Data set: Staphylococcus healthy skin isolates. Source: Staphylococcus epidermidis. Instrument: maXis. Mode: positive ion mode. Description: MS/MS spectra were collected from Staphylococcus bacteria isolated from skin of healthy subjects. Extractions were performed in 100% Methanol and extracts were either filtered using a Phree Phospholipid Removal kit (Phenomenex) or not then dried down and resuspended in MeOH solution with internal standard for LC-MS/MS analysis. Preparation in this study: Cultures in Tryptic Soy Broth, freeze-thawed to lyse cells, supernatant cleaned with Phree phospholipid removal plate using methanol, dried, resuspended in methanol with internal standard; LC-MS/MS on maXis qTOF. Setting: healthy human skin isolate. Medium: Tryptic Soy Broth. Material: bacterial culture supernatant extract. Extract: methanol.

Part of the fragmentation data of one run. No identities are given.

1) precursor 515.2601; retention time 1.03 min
302.134,1000 515.256,449 244.162,171 303.138,164 513.277,101 286.177,92 186.127,83 129.104,76 513.248,72 110.068,60 244.132,49 304.144,49 155.084,41 286.143,40

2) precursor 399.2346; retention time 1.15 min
399.234,1000 197.128,149 188.069,121 158.090,99 205.098,95 175.118,69 116.071,46 159.096,25 173.095,24 198.129,24 230.113,24 271.176,23 332.138,23 381.181,21

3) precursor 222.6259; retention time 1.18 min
173.130,1000 130.047,832 115.088,423 116.061,368 185.165,327 174.130,291 213.052,277 115.072,241 88.035,227 139.106,223 129.101,209 180.116,205 164.049,200 175.118,182

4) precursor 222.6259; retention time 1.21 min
173.126,1000 130.048,573 201.119,294 175.089,210 166.126,179 155.083,171 165.089,164 207.144,151 184.106,148 213.092,143 218.139,128 120.076,123 174.125,113 173.077,107

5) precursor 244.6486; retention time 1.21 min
226.149,1000 104.052,938 116.072,779 147.118,738 129.105,710 117.040,696 189.089,696 181.096,621 101.115,566 243.132,524 125.072,517 217.130,510 170.062,503 217.115,483

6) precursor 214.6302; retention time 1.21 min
130.052,1000 185.124,729 115.089,660 169.136,629 170.152,566 157.136,522 173.133,434 198.081,421 177.100,409 102.050,371 141.053,346 116.081,340 197.129,333 171.116,302

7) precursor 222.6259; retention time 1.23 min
130.048,1000 173.126,394 201.124,361 213.162,351 115.082,192 102.052,168 213.090,163 174.120,155 84.039,152 86.098,134 185.164,119 116.061,115 173.104,99 112.074,95

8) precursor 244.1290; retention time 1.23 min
244.131,1000 86.097,515 147.115,374 229.118,369 181.094,346 129.103,260 217.130,243 130.024,211 209.123,165 227.158,152 85.084,146 171.079,146 89.094,143 147.079,141

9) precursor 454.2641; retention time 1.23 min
454.266,1000 244.129,963 215.138,798 229.153,262 228.133,258 229.120,256 211.110,179 240.135,135 227.102,131 245.131,122 216.145,111 323.151,99 183.112,71 452.190,64

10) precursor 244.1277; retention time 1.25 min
244.125,1000 115.088,237 217.131,186 147.111,181 229.114,170 226.154,164 84.083,159 86.093,159 93.046,157 218.140,144 147.081,133 132.101,131 242.153,131 156.111,126

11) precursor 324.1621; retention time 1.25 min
272.136,1000 229.156,382 213.088,363 183.146,308 200.153,220 244.137,207 293.157,205 120.077,172 156.078,172 273.119,171 162.083,165 301.161,165 322.148,156 171.119,141

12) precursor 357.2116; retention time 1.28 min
242.152,1000 226.114,333 227.175,277 257.151,222 246.181,220 199.179,214 268.163,180 270.180,172 156.073,166 225.121,166 339.206,166 213.085,164 90.056,160 129.024,160

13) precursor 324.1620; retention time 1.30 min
272.137,1000 229.147,240 200.146,192 147.115,137 255.108,134 301.161,132 244.161,127 293.168,117 156.074,116 271.149,108 273.128,91 210.092,83 233.166,83 139.054,81

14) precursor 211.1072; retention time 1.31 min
211.111,1000 98.061,240 169.099,209 113.109,169 141.101,140 85.041,136 155.159,116 183.048,114 146.057,101 144.104,99 184.114,95 196.135,95 183.138,87 166.122,85

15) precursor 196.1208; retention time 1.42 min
120.082,1000 121.079,455 103.054,354 91.050,330 120.026,325 130.074,292 116.070,239 91.124,215 129.105,201 169.129,172 148.124,158 196.118,148 120.150,86

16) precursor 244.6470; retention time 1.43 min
217.134,1000 147.112,477 129.101,438 218.134,384 229.120,376 130.089,351 243.142,328 226.156,309 84.086,212 147.076,179 120.079,155 130.051,146 132.102,132 173.131,119

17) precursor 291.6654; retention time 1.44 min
283.149,1000 129.107,932 240.132,812 247.114,756 244.171,608 240.104,602 251.141,562 118.088,557 206.058,528 215.108,477 198.102,472 215.135,460 275.155,420 241.137,381

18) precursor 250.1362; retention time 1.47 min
120.080,1000 235.120,999 156.074,358 219.148,242 121.085,185 178.070,151 183.151,141 110.066,140 247.139,125 169.090,124 247.113,103 116.065,101 86.093,95 121.068,93

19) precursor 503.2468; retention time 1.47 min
187.107,1000 503.250,549 244.129,452 243.111,346 344.182,185 227.099,179 501.279,162 344.144,151 230.115,147 373.155,147 354.164,141 229.127,140 486.216,133 500.274,131

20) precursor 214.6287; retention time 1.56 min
130.050,1000 185.127,293 115.086,236 84.042,213 213.125,121 147.070,103 186.135,86 188.074,84 168.108,76 98.052,69 212.137,69 107.029,68 157.130,64 181.096,64

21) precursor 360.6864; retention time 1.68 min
116.069,1000 227.181,686 360.690,651 110.072,500 199.185,390 176.121,283 129.102,271 337.155,267 226.119,214 84.078,189 251.152,173 243.126,166 133.061,158 215.137,156

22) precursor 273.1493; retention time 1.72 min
230.107,1000 118.088,313 215.138,234 103.058,204 231.125,184 195.073,182 214.123,178 147.075,168 175.093,164 119.076,161 221.096,161 266.107,161 116.068,154 202.112,153

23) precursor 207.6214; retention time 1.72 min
130.050,1000 101.074,210 143.112,152 171.105,133 84.051,100 144.123,88 159.094,85 85.047,81 86.101,77 188.072,77 166.123,75 116.079,74 132.045,73 131.058,68

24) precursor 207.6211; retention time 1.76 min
130.047,1000 115.085,510 84.047,387 143.118,384 199.111,188 147.064,158 147.078,156 143.098,141 171.116,128 86.099,126 194.118,113 157.078,112 198.121,112 131.051,97

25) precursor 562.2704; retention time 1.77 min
562.273,1000 331.161,549 244.127,224 559.280,133 185.094,129 245.078,124 234.112,97 560.283,88 480.246,79 344.142,73 215.140,71 201.122,67 217.082,67 262.112,61

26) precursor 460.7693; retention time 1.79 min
217.119,1000 460.766,941 459.253,795 244.127,780 245.117,673 230.114,610 147.078,555 199.178,485 215.135,410 458.261,402 229.155,361 458.227,353 242.190,333 231.123,318

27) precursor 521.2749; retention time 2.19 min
245.112,1000 217.116,706 521.272,583 314.171,572 229.116,410 201.122,253 215.137,183 129.101,174 247.126,107 358.165,102 518.276,98 244.124,90 231.097,86 519.255,83

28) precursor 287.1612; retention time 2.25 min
116.071,1000 214.130,396 169.108,90 120.081,83 117.075,76 186.132,65 197.103,60 215.134,58 112.087,44

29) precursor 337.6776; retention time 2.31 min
244.129,1000 171.113,450 143.118,304 233.125,157 227.103,99 261.115,88 172.110,75 268.166,72 261.149,71 147.071,68 120.083,61 234.131,53 245.121,52 86.095,50

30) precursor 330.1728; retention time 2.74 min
245.115,1000 171.114,426 268.166,351 143.120,296 246.120,295 148.058,268 227.097,249 217.133,236 102.056,204 169.096,185 116.073,141 328.225,133 308.198,113 269.162,110

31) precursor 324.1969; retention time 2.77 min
116.071,1000 322.185,524 209.103,290 244.130,208 181.107,187 261.135,170 192.074,167 166.056,135 209.065,127 169.133,88 213.161,74 279.144,71 171.150,69 147.077,67

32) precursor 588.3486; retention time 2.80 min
588.349,1000 263.149,555 211.142,304 183.149,278 235.153,240 326.207,211 473.287,155 116.071,64 229.151,64 264.155,60 474.289,60 360.205,59 244.131,57 342.191,53

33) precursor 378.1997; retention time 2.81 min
229.154,1000 212.106,904 244.127,713 203.068,399 86.097,255 213.107,245 173.126,243 245.130,238 201.125,180 167.081,177 184.107,167 183.149,166 316.153,143 132.104,143

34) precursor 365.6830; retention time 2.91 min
244.164,1000 167.080,812 217.132,359 229.156,297 116.071,212 215.081,152 243.123,148 340.133,127 245.131,121 168.080,92 243.079,92 147.112,90 289.144,86 218.138,83

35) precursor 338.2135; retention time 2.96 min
116.071,1000 237.135,470 166.061,164 110.073,89 117.071,86 261.129,83 244.121,71 209.138,68 251.147,66 233.133,64 220.097,64 221.110,54 239.138,44 215.133,43

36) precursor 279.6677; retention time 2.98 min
120.082,1000 199.143,444 166.085,406 171.150,338 263.140,230 171.128,116 264.136,108 195.113,102 121.082,95 182.118,85 169.133,84 86.097,83 167.103,83 172.150,60

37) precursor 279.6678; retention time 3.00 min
120.081,1000 166.086,380 171.149,355 199.146,333 263.139,223 197.123,115 183.129,84 200.155,62 172.152,60 182.118,53 121.084,52 195.107,51 169.113,47 169.138,46

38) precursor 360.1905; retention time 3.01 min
360.189,1000 263.138,204 116.072,161 129.100,160 203.118,145 136.076,137 110.071,119 358.210,119 291.167,108 227.170,92 312.203,89 117.078,88 246.152,88 189.114,87

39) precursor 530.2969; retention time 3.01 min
530.296,1000 229.155,453 286.177,164 383.229,161 215.138,106 263.135,99 217.130,88 116.071,70 528.333,68 244.134,67 245.137,65 127.085,56 230.159,52 413.275,51

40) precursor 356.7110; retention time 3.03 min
229.155,1000 240.147,333 227.176,185 223.118,126 230.155,122 116.073,83 181.098,69 183.121,67 241.157,67 197.106,52 355.172,49 217.137,43 199.175,41 300.177,37

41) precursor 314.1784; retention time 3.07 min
245.129,1000 217.132,589 229.154,380 116.073,263 86.096,189 218.137,183 252.134,114 246.128,101 184.162,81 155.077,79 137.057,77 235.136,72 251.103,72 118.075,71

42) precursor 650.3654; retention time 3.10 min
230.112,1000 229.153,738 326.205,621 244.129,453 214.118,233 530.295,226 226.122,148 292.160,140 169.137,137 339.200,121 326.163,120 428.217,115 213.084,100 344.184,94

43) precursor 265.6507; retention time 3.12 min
155.081,1000 86.096,574 120.078,549 127.083,451 256.144,388 217.133,278 132.101,203 183.147,175 245.122,160 132.079,138 115.084,118 121.058,100 170.104,97 173.116,97

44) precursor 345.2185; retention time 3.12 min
229.152,1000 251.148,816 223.154,360 110.071,352 116.070,312 178.135,171 230.157,129 183.147,93 224.155,81 252.150,74 211.139,69 206.126,61 234.124,54 255.171,51

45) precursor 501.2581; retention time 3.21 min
230.113,1000 231.115,129 215.141,99 213.085,72 337.222,60 261.122,49 183.149,48 173.127,46 340.156,44 365.210,43 252.131,41 217.131,37 155.080,37 116.069,35

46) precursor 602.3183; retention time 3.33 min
229.154,1000 602.319,839 342.239,715 183.148,380 199.107,374 600.335,334 227.103,248 331.159,237 211.144,166 599.338,165 332.152,151 245.188,145 230.155,140 274.139,138

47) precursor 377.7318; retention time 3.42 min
229.154,1000 296.196,241 183.152,207 116.068,198 282.194,191 264.147,167 217.134,162 230.164,160 265.170,158 290.142,154 263.148,145 291.137,125 169.130,119 197.127,108

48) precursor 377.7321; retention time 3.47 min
229.147,1000 265.168,529 296.198,345 116.072,318 217.132,297 282.200,281 197.126,278 197.103,273 296.171,265 342.214,262 212.146,238 376.227,203 247.163,198 169.135,193

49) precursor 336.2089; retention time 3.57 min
132.101,1000 120.079,958 171.151,484 199.134,325 86.099,290 133.104,233 167.116,176 314.181,174 296.197,150 172.155,137 294.179,123 195.110,99 130.094,92 126.056,88

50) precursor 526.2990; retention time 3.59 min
229.156,1000 215.137,901 312.173,518 395.234,434 227.155,428 524.281,423 171.091,397 116.073,313 413.220,296 158.080,278 216.142,250 396.228,224 156.081,214 235.142,204

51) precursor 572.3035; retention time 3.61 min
229.156,1000 230.114,260 344.171,221 197.092,156 245.130,126 199.144,112 572.310,110 316.166,107 183.151,105 230.154,89 244.125,76 116.072,75 215.140,62 227.107,57

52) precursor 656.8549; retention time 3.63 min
230.114,1000 244.130,726 245.115,702 207.080,357 229.155,272 532.239,218 215.141,198 116.072,175 455.247,150 227.101,145 183.150,132 243.132,127 326.166,124 231.122,120

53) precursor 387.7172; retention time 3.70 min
229.156,1000 302.167,373 257.140,265 230.153,255 203.123,226 215.118,165 227.131,153 167.095,148 186.093,146 245.139,146 231.166,140 197.099,136 285.122,136 250.116,126

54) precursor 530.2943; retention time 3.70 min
229.152,1000 215.138,901 530.299,530 155.081,175 230.157,168 185.168,138 326.215,138 226.118,130 116.070,126 120.082,116 399.200,113 217.129,107 263.140,98 216.126,95

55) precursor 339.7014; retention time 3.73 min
116.071,1000 212.117,628 325.203,245 117.076,130 195.093,125 213.120,119 185.110,112 223.089,105 280.179,82 229.161,70 168.112,62 132.106,54 240.115,50 337.177,49

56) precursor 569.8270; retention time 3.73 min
229.155,1000 245.114,725 230.111,430 230.154,317 116.074,268 198.130,258 342.177,254 199.146,252 344.188,247 227.106,243 213.130,241 455.263,241 246.130,206 200.140,205

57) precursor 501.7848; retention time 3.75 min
229.153,1000 383.228,695 213.160,625 185.164,403 376.229,338 136.075,330 116.071,284 384.226,251 245.128,241 286.175,219 230.114,181 376.199,172 183.150,132 230.156,118

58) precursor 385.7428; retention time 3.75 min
132.102,1000 342.183,843 120.082,830 199.144,668 279.172,357 171.152,336 86.096,277 376.228,276 294.182,267 298.213,217 244.130,208 229.151,174 199.098,165 253.191,157

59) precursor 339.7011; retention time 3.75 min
116.071,1000 212.121,607 325.198,290 325.139,91 280.179,84 195.096,80 185.064,59 185.106,57 102.050,52 326.199,48 155.080,47 219.056,43 189.074,43 304.120,42

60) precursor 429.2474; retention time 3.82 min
429.249,1000 298.177,501 171.088,477 312.164,318 215.128,299 316.146,251 229.151,237 227.154,221 215.079,218 299.182,218 228.161,216 203.084,175 298.143,170 116.067,162

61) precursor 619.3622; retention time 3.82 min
344.177,1000 229.154,931 132.101,776 312.231,673 245.115,637 199.104,629 583.318,550 227.103,488 231.168,438 229.115,414 457.262,414 345.187,405 326.209,398 230.110,390

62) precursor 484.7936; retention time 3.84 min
132.101,1000 298.174,958 199.108,676 473.274,639 296.200,627 229.152,427 86.094,374 395.269,347 397.253,332 474.287,268 279.169,255 197.130,232 346.219,219 297.183,218

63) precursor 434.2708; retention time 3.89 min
395.261,1000 116.071,990 132.100,808 197.131,716 229.149,377 263.141,361 266.165,262 120.032,249 244.137,230 371.128,217 136.072,214 207.087,208 342.187,204 86.100,198

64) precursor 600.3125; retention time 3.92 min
485.255,1000 229.151,991 360.187,657 247.120,651 245.106,465 263.135,458 383.231,456 342.183,450 243.117,423 275.112,417 251.150,370 409.205,328 183.146,302 116.071,299

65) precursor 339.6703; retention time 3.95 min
325.138,1000 116.075,718 258.064,655 240.049,240 212.057,177 326.133,157 183.151,137 283.096,123 229.106,121 173.074,109 240.027,107 189.090,105 237.158,105 244.130,105

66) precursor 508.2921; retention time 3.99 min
252.146,1000 508.287,657 253.153,271 365.232,206 229.154,191 236.123,182 285.154,157 230.153,150 238.122,145 376.152,144 283.108,127 302.045,125 168.081,116 230.111,109

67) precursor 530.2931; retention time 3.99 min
229.150,1000 326.213,360 116.074,294 120.082,278 227.116,259 380.166,254 327.175,250 283.107,210 384.228,193 255.118,186 230.162,184 145.083,180 153.048,169 157.088,165

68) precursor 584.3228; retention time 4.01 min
326.209,1000 211.144,703 231.125,696 259.115,540 469.258,410 584.322,305 470.255,245 183.145,244 326.163,222 360.196,212 229.124,211 230.117,188 229.145,182 116.070,163

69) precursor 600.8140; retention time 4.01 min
229.154,1000 383.218,501 116.071,337 245.128,302 86.099,297 411.225,260 384.245,251 278.149,246 271.107,214 183.159,199 344.173,197 183.114,192 230.117,187 166.050,172

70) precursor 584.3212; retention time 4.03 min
230.111,1000 469.263,431 116.072,424 326.206,424 344.184,399 263.138,300 584.325,271 356.161,256 245.114,239 226.116,228 342.179,228 241.157,224 213.161,218 232.126,218

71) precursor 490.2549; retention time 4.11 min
229.154,1000 359.164,120 230.159,118 326.210,88 246.129,86 263.146,73 173.129,72 93.070,71 110.069,70 215.137,67 490.258,64 305.162,63 217.099,61 342.192,59

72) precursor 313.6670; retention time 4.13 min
273.133,1000 301.128,473 116.071,387 274.138,376 206.055,218 188.044,198 301.081,141 183.152,128 160.050,94 205.068,75 302.135,63 211.143,52 87.101,50 231.156,50

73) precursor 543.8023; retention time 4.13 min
116.072,1000 229.155,750 233.135,264 230.162,260 473.277,187 215.139,170 183.152,160 211.130,158 207.111,139 196.093,137 255.109,134 358.194,133 230.123,119 261.123,112

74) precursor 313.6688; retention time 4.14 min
273.134,1000 116.071,544 301.128,412 206.057,239 302.130,103 178.059,94 160.056,82 200.162,75 274.135,53 189.046,51 183.144,47 188.046,47 231.080,40 275.135,36

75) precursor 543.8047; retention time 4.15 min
116.071,1000 207.111,821 229.153,708 183.150,436 211.146,329 342.188,242 261.151,218 132.103,214 230.113,207 215.134,205 368.452,200 245.118,192 296.098,187 300.135,177

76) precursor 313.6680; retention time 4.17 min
273.133,1000 116.070,573 301.127,283 206.056,216 274.141,188 178.060,145 188.046,138 200.163,125 273.081,101 198.152,88 231.088,73 249.211,70 302.134,68 295.223,66

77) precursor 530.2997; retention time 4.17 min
229.158,1000 530.301,673 230.155,582 155.086,315 227.118,281 215.133,269 284.138,269 183.151,266 244.126,226 207.127,224 183.114,212 116.074,209 283.108,209 331.100,201

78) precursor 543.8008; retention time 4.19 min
116.070,1000 229.156,440 233.143,120 261.137,115 245.106,87 245.086,59 230.156,48 337.167,48 473.273,48 217.134,48 120.059,47 386.174,42 358.185,38 230.119,37

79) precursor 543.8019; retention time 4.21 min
116.071,1000 229.155,552 233.139,396 358.200,219 261.134,218 473.276,136 184.156,106 117.071,101 136.083,95 475.284,93 386.170,88 217.119,86 318.138,85 474.277,80

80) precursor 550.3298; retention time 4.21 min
229.154,1000 387.165,838 274.090,655 500.251,646 260.197,635 326.218,625 228.132,412 359.169,406 217.134,399 171.112,385 160.041,321 245.114,311 116.073,284 200.140,284

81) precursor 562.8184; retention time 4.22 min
344.184,1000 199.144,768 217.129,438 230.113,345 229.157,302 342.174,287 148.067,270 221.095,267 229.118,267 197.128,258 247.139,258 344.153,238 177.100,235 345.190,232

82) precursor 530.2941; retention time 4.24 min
229.153,1000 530.297,703 116.073,482 183.150,369 230.157,361 352.883,341 86.095,325 120.084,317 302.152,309 275.112,293 357.159,285 267.181,277 401.176,269 284.137,253

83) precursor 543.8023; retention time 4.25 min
266.129,1000 229.153,779 245.112,532 244.127,428 116.071,365 229.119,356 259.095,351 326.217,338 365.213,333 230.152,329 245.135,324 156.067,315 213.086,297 231.159,293

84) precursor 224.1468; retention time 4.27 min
201.130,1000 224.147,417 202.136,237 197.159,219 149.067,213 115.058,170 207.155,115 212.999,100 221.143,85 97.040,40

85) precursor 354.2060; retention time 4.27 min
233.188,1000 116.069,274 254.113,151 234.200,141 352.140,124 193.137,119 351.164,109 116.040,95 255.109,95 351.142,92 313.079,90 335.214,90 194.113,84 267.078,81

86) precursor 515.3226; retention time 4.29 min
229.155,1000 215.135,967 342.178,619 245.121,569 273.194,470 301.197,424 374.192,382 217.134,306 515.326,303 302.198,270 244.137,260 174.125,247 383.222,243 160.115,240

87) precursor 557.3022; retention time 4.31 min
245.111,1000 360.185,185 259.178,109 343.186,106 455.246,99 342.185,83 167.117,82 263.135,75 359.210,73 246.086,73 246.118,69 373.177,68 160.106,67 287.182,65

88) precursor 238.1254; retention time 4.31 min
238.124,1000 165.142,96 223.105,72

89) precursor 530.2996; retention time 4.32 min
229.151,1000 530.301,812 326.209,340 229.118,293 159.077,285 398.237,281 167.116,266 244.162,254 183.157,250 253.189,250 116.035,246 255.118,246 104.054,242 215.138,230

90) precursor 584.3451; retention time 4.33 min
584.341,1000 215.140,603 255.114,556 243.148,411 229.151,385 324.209,383 229.133,350 370.208,330 239.177,271 453.309,250 567.332,244 231.169,242 158.059,236 116.062,175

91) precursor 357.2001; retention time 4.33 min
247.117,1000 229.150,548 275.073,378 247.076,284 248.121,282 229.114,236 230.155,201 175.147,193 132.066,170 193.081,155 244.135,150 338.219,145 276.117,137 132.109,135
